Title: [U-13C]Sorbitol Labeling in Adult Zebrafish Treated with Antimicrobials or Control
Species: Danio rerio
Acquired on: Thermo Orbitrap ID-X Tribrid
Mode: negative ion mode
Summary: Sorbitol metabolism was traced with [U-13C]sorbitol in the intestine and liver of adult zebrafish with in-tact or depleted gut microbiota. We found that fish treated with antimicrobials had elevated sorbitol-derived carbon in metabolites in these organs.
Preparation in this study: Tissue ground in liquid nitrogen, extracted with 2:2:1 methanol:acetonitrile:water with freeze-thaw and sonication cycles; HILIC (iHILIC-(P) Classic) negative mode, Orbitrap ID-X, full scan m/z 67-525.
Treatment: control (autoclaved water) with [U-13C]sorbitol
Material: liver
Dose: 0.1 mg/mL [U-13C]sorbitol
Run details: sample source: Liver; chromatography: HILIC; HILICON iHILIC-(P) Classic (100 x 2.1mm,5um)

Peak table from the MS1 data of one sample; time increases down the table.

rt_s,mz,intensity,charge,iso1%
132,390.294,5.8e3,-,-
132,116.931,4.2e3,-,-
132,127.040,3.1e3,-,-
132,714.509,9.5e3,1,40
132,241.217,5.3e3,-,-
132,227.203,3.9e3,-,-
133,172.991,3.6e4,-,-
133,105.971,3.3e3,-,-
133,83.025,3.2e3,-,-
133,223.021,3.0e3,-,-
135,179.046,1.7e4,-,-
135,871.691,1.2e4,1,44
135,379.252,5.2e3,-,-
135,113.989,3.6e3,-,-
135,441.224,7.1e3,-,-
135,418.326,5.7e3,-,-
135,193.083,5.7e3,-,-
135,843.660,3.2e3,-,-
136,760.489,1.2e4,2,80
136,746.471,6.9e3,2,120
136,799.598,4.3e3,-,-
136,761.582,9.0e4,1,43
136,748.486,7.5e4,2,85
136,735.479,4.6e4,2,76
136,747.479,4.2e4,2,97
136,761.495,2.8e4,2,73
136,734.471,2.1e4,2,93
136,763.003,1.5e4,-,-
136,721.464,1.1e4,2,55
137,736.488,1.0e5,2,85
137,722.472,5.0e4,2,78
137,711.478,4.5e4,2,70
137,710.472,3.0e4,2,76
137,98.171,2.0e4,-,-
137,698.973,9.0e3,-,-
137,709.462,8.8e3,-,-
137,718.487,6.5e3,-,-
137,248.096,5.0e3,-,-
137,907.534,4.5e4,1,51
137,899.564,3.3e4,1,45
137,339.200,3.2e4,-,-
137,903.503,1.8e4,-,-
137,895.534,1.7e4,-,-
137,187.134,1.3e4,-,-
137,356.171,1.2e4,-,-
137,245.048,9.6e3,-,-
137,332.173,8.9e3,-,-
137,295.191,8.3e3,-,-
138,580.362,1.1e5,1,28
138,582.378,1.0e5,1,36
138,311.169,9.3e4,1,13
138,185.009,8.6e4,-,-
138,68.996,7.9e4,-,-
138,909.550,7.7e4,1,55
138,173.118,7.6e4,-,-
138,869.519,7.2e4,1,40
138,879.503,7.0e4,1,47
138,871.534,6.6e4,1,48
138,325.185,6.6e4,1,19
138,132.827,5.6e4,-,-
138,897.550,5.4e4,1,36
138,911.564,5.2e4,1,61
138,545.315,4.9e4,1,48
138,532.279,4.1e4,-,-
138,832.514,4.1e4,-,-
138,833.518,3.8e4,-,-
138,173.424,3.7e4,-,-
138,103.040,3.5e4,-,-
138,297.153,3.4e4,1,20
138,238.108,3.3e4,-,-
138,159.066,3.2e4,-,-
138,820.514,3.1e4,1,75
138,154.087,3.1e4,-,-
138,545.279,3.1e4,-,-
138,248.973,3.0e4,-,-
138,905.519,3.0e4,1,28
138,229.058,2.8e4,-,-
138,848.545,2.7e4,1,45
138,861.549,2.7e4,1,59
138,513.289,2.6e4,-,-
138,527.269,2.5e4,-,-
138,543.300,2.4e4,-,-
138,810.528,2.4e4,1,37
138,481.236,2.1e4,-,-
138,133.077,2.0e4,-,-
138,288.054,1.9e4,-,-
138,227.129,1.9e4,-,-
138,279.995,1.9e4,-,-
138,265.148,1.9e4,-,-
138,100.933,1.9e4,-,-
138,202.079,1.8e4,-,-
138,152.071,1.7e4,-,-
138,202.029,1.6e4,-,-
138,201.113,1.6e4,-,-
138,196.025,1.6e4,-,-
138,111.020,1.6e4,-,-
138,259.064,1.5e4,-,-
138,381.192,1.4e4,-,-
138,211.097,1.2e4,-,-
138,502.293,1.2e4,-,-
138,98.395,1.1e4,-,-
138,199.170,1.1e4,-,-
138,606.378,1.1e4,-,-
138,80.974,1.1e4,-,-
138,147.030,1.0e4,-,-
138,183.102,1.0e4,-,-
138,189.088,9.5e3,-,-
138,101.024,8.8e3,-,-
138,227.201,8.5e3,-,-
138,788.546,8.2e3,-,-
138,780.482,8.1e3,-,-
138,197.081,7.2e3,-,-
138,239.092,7.1e3,-,-
138,167.071,7.1e3,-,-
138,253.217,7.1e3,-,-
138,786.530,7.0e3,-,-
138,831.503,7.0e3,-,-
138,596.393,6.9e3,-,-
138,221.082,6.8e3,-,-
138,451.090,5.7e3,-,-
138,524.279,1.2e5,1,35
138,256.065,1.1e5,1,14
138,478.294,1.0e5,1,20
138,145.087,1.0e5,1,13
138,157.087,1.0e5,1,10
138,578.346,8.7e4,1,31
138,199.007,7.7e4,-,-
138,243.044,7.7e4,-,-
138,241.012,7.6e4,-,-
138,262.075,6.3e4,-,-
138,175.097,5.3e4,-,-
138,532.322,5.3e4,-,-
138,149.945,4.9e4,-,-
138,171.066,4.9e4,-,-
138,517.284,4.9e4,1,37
138,243.009,4.8e4,-,-
138,547.295,4.7e4,1,26
138,252.054,4.5e4,-,-
138,258.044,4.4e4,-,-
138,159.102,4.1e4,-,-
138,132.825,4.0e4,-,-
138,498.262,3.9e4,1,35
138,135.971,3.8e4,-,-
138,130.931,3.7e4,-,-
138,125.900,3.7e4,-,-
138,285.126,3.6e4,-,-
138,117.929,3.5e4,-,-
138,101.061,3.5e4,-,-
138,169.087,3.4e4,-,-
138,163.076,3.3e4,-,-
138,506.325,3.3e4,1,19
138,265.056,3.1e4,-,-
138,397.187,3.0e4,-,-
138,515.268,3.0e4,-,-
138,241.072,2.9e4,-,-
138,254.049,2.9e4,-,-
138,483.116,2.9e4,-,-
138,149.061,2.7e4,-,-
138,227.092,2.7e4,-,-
138,626.346,2.7e4,1,32
138,466.294,2.7e4,-,-
138,208.986,2.6e4,-,-
138,409.236,2.6e4,-,-
138,237.124,2.5e4,-,-
138,99.009,2.5e4,-,-
138,213.113,2.4e4,-,-
138,132.929,2.4e4,-,-
138,568.362,2.4e4,-,-
138,705.317,2.3e4,-,-
138,199.097,2.1e4,-,-
138,153.473,2.1e4,-,-
138,174.023,2.0e4,-,-
138,212.002,2.0e4,-,-
138,264.091,1.9e4,-,-
138,103.956,1.9e4,-,-
138,436.283,1.9e4,-,-
138,111.009,1.9e4,-,-
138,290.106,1.9e4,-,-
138,215.092,1.8e4,-,-
138,125.899,1.7e4,-,-
138,179.035,1.6e4,-,-
138,212.834,1.6e4,-,-
138,231.124,1.6e4,-,-
138,435.252,1.5e4,-,-
138,360.149,1.5e4,-,-
138,362.164,1.5e4,-,-
138,494.325,1.5e4,-,-
138,87.009,1.5e4,-,-
138,83.025,1.5e4,-,-
138,133.076,1.4e4,-,-
138,335.099,1.3e4,-,-
138,540.366,1.3e4,-,-
138,105.955,1.2e4,-,-
138,217.108,1.2e4,-,-
138,508.342,1.1e4,-,-
138,324.022,1.1e4,-,-
138,223.064,1.1e4,-,-
138,222.080,1.1e4,-,-
138,155.035,1.1e4,-,-
138,105.970,1.0e4,-,-
138,213.963,9.0e3,-,-
138,132.951,8.9e3,-,-
138,71.014,8.4e3,-,-
138,526.293,8.0e3,-,-
138,151.040,7.8e3,-,-
138,481.749,7.3e3,-,-
138,214.144,7.2e3,-,-
138,229.108,6.7e3,-,-
138,161.046,6.2e3,-,-
138,215.128,6.0e3,-,-
138,433.237,5.3e3,-,-
138,137.024,1.1e5,-,-
138,139.007,9.9e4,-,-
138,248.581,5.4e4,-,-
138,177.040,5.3e4,-,-
138,173.082,5.2e4,-,-
138,96.969,4.7e4,-,-
138,599.320,4.3e4,1,28
138,619.288,4.2e4,1,34
138,78.959,3.8e4,-,-
138,617.273,3.8e4,1,29
138,476.278,3.3e4,-,-
138,181.991,3.2e4,-,-
138,255.087,3.0e4,-,-
138,228.033,2.8e4,-,-
138,173.423,2.3e4,-,-
138,393.141,2.1e4,-,-
138,127.897,2.0e4,-,-
138,504.310,2.0e4,-,-
138,249.078,2.0e4,-,-
138,199.061,1.9e4,-,-
138,155.071,1.9e4,-,-
138,238.075,1.9e4,-,-
138,597.304,1.8e4,-,-
138,131.035,1.6e4,-,-
138,132.868,1.5e4,-,-
138,161.082,1.5e4,-,-
138,185.118,1.3e4,-,-
138,174.956,1.3e4,-,-
138,201.077,1.3e4,-,-
138,203.092,1.3e4,-,-
138,167.035,1.3e4,-,-
138,540.330,1.2e4,-,-
138,568.268,1.2e4,-,-
138,189.077,1.2e4,-,-
138,110.025,1.2e4,-,-
138,75.009,1.2e4,-,-
138,368.280,1.1e4,-,-
138,552.331,1.1e4,-,-
138,79.957,1.1e4,-,-
138,275.059,1.1e4,-,-
138,361.114,1.0e4,-,-
138,88.004,1.0e4,-,-
138,132.923,9.4e3,-,-
138,261.007,8.8e3,-,-
138,210.982,8.5e3,-,-
138,99.020,8.0e3,-,-
138,213.077,6.6e3,-,-
138,191.020,6.5e3,-,-
138,94.990,5.0e3,-,-
139,236.005,9.6e4,-,-
139,268.031,8.0e4,-,-
139,189.113,3.7e4,-,-
139,181.061,2.4e4,-,-
139,524.299,2.3e4,-,-
139,95.025,1.2e4,-,-
139,359.078,1.1e4,-,-
139,358.296,1.1e4,-,-
139,166.051,8.2e3,-,-
139,497.166,5.7e3,-,-
139,177.040,8.6e4,-,-
139,134.047,2.8e4,-,-
139,296.082,2.4e4,-,-
139,250.093,1.3e4,-,-
139,209.066,9.4e3,-,-
139,319.028,4.7e3,-,-
140,135.045,1.8e4,-,-
140,137.035,6.4e3,-,-
140,441.224,4.1e3,-,-
141,96.970,3.4e3,-,-
141,116.072,5.8e3,-,-
142,185.082,7.7e4,-,-
142,112.999,4.8e3,-,-
142,124.051,4.6e3,-,-
143,115.040,8.6e4,1,2
143,147.066,8.0e3,-,-
143,158.939,3.3e3,-,-
144,85.030,9.9e4,-,-
144,145.051,3.2e4,1,4
144,114.019,5.5e3,-,-
144,147.030,3.9e3,-,-
146,514.284,4.1e4,1,25
146,73.029,2.3e4,-,-
146,88.041,3.1e3,-,-
146,172.098,5.1e3,-,-
147,308.100,3.5e3,-,-
147,248.079,3.5e3,-,-
147,116.935,3.5e3,-,-
147,99.009,7.6e3,-,-
147,193.087,3.6e3,-,-
149,120.038,2.5e4,-,-
149,156.991,2.4e4,-,-
149,111.009,3.4e3,-,-
150,76.970,3.4e3,-,-
150,127.040,1.8e4,-,-
151,99.009,1.2e4,-,-
151,180.030,9.3e3,1,11
151,147.030,3.9e3,-,-
151,156.005,3.0e3,-,-
154,121.039,3.4e3,-,-
154,129.056,1.2e5,1,3
154,134.895,2.5e4,-,-
157,99.009,1.7e4,-,-
157,96.960,5.9e3,-,-
157,114.936,4.8e3,-,-
161,151.043,4.2e3,-,-
162,122.033,3.9e4,1,2
162,156.998,4.7e3,-,-
163,75.009,3.2e3,-,-
163,134.866,4.3e3,-,-
164,116.007,4.6e3,-,-
164,113.035,4.2e3,-,-
164,99.020,3.5e3,-,-
164,99.009,2.3e4,-,-
165,101.061,3.6e3,-,-
166,71.014,4.5e4,-,-
167,118.993,1.1e4,-,-
167,141.013,3.3e3,-,-
169,186.113,6.6e3,-,-
169,166.054,3.6e3,-,-
169,147.030,3.1e3,-,-
169,99.009,2.9e4,-,-
169,286.041,4.3e3,-,-
169,172.958,3.7e3,-,-
170,127.015,5.1e3,-,-
171,376.307,1.4e4,-,-
172,116.972,3.8e3,-,-
172,109.040,3.6e3,-,-
172,99.009,3.0e4,1,4
173,156.991,2.2e4,1,6
173,377.310,3.3e3,-,-
174,157.123,4.2e4,-,-
175,73.030,5.8e4,1,1
175,267.109,3.6e4,1,9
175,130.087,1.7e4,-,-
175,114.936,9.0e3,-,-
175,180.032,3.2e3,-,-
175,498.326,3.2e3,-,-
176,121.039,4.1e3,-,-
176,155.874,3.8e3,-,-
176,148.906,3.7e3,-,-
176,147.030,3.4e3,-,-
178,99.006,3.6e3,-,-
179,114.936,9.5e3,-,-
179,143.991,6.6e3,-,-
180,88.004,3.4e3,-,-
180,142.998,3.0e3,-,-
181,83.025,8.9e4,1,2
182,173.009,9.3e3,-,-
182,102.056,4.8e3,-,-
182,146.969,3.4e3,-,-
183,142.020,1.6e4,-,-
183,133.992,1.1e4,-,-
183,114.936,8.6e3,-,-
184,147.030,3.8e3,-,-
185,114.936,9.7e3,-,-
185,151.043,5.3e3,-,-
185,117.019,3.8e3,-,-
185,127.001,4.0e3,-,-
185,125.024,3.2e3,-,-
186,147.066,2.3e4,-,-
186,207.087,3.6e3,-,-
187,234.080,1.3e4,-,-
187,177.022,1.0e4,-,-
187,173.423,3.1e3,-,-
188,99.009,3.1e4,1,2
188,68.996,2.8e4,-,-
188,173.045,3.1e3,-,-
190,146.028,4.6e3,-,-
190,174.023,3.5e3,-,-
191,103.040,1.0e5,-,-
191,127.004,2.8e4,1,10
191,120.038,2.4e4,-,-
192,99.009,3.1e4,-,-
192,142.051,4.5e4,-,-
192,137.036,8.6e3,1,8
193,114.936,1.1e4,-,-
193,98.061,8.9e3,-,-
193,83.014,5.9e3,-,-
194,94.981,7.4e4,-,-
195,127.004,6.9e4,-,-
195,142.998,3.3e3,-,-
196,337.041,5.1e3,-,-
196,155.005,3.5e3,-,-
198,326.111,2.9e4,1,11
198,266.089,3.5e3,-,-
198,116.035,3.3e3,-,-
199,329.085,7.0e3,-,-
200,197.043,8.6e3,-,-
201,99.009,3.2e4,-,-
